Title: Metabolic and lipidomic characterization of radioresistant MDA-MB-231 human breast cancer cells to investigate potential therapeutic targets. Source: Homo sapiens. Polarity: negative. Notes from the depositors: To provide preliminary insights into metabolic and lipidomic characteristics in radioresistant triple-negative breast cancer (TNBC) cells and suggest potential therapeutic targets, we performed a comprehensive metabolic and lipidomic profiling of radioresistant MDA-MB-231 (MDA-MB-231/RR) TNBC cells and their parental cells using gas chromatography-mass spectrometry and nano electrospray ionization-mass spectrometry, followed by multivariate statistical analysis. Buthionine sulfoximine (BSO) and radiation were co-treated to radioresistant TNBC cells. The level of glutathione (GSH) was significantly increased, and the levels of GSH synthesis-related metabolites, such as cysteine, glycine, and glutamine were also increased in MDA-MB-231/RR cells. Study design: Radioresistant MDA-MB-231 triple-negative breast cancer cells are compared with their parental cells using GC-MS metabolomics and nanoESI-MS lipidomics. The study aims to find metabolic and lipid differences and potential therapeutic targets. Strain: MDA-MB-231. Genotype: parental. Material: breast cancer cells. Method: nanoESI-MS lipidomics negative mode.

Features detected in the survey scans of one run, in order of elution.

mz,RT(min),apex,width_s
613.2,1.40,3.6e3,4
617.1,1.40,3.3e3,7
619.1,1.40,2.7e3,7
642.0,1.40,2.5e3,4
792.5,1.40,2.5e3,4
641.1,1.40,2.5e3,8
639.4,1.40,2.4e3,6
747.6,1.40,6.2e3,2
835.8,1.40,4.7e3,3
534.0,1.40,4.1e3,7
618.2,1.40,3.2e3,11
614.9,1.40,3.1e3,17
512.4,1.40,2.4e3,1
718.6,1.41,4.6e3,3
889.6,1.41,4.1e3,2
597.0,1.41,2.8e3,1
568.2,1.41,6.0e3,10
539.4,1.41,5.8e3,2
634.2,1.41,3.2e3,12
575.7,1.41,3.1e3,2
750.5,1.41,2.5e3,5
808.8,1.41,4.9e3,8
820.4,1.41,2.3e3,10
807.0,1.41,3.8e3,2
791.5,1.41,3.1e3,5
591.6,1.41,3.0e3,2
816.4,1.41,2.8e3,6
722.6,1.41,2.6e3,2
732.4,1.41,2.3e3,7
626.1,1.41,2.3e3,9
583.8,1.41,6.4e3,4
609.9,1.41,5.0e3,3
805.6,1.41,3.5e3,3
577.3,1.41,3.4e3,10
818.1,1.41,3.2e3,2
888.3,1.41,3.2e3,1
862.5,1.41,3.0e3,9
783.8,1.41,2.9e3,5
623.4,1.41,2.3e3,6
595.4,1.42,5.7e3,4
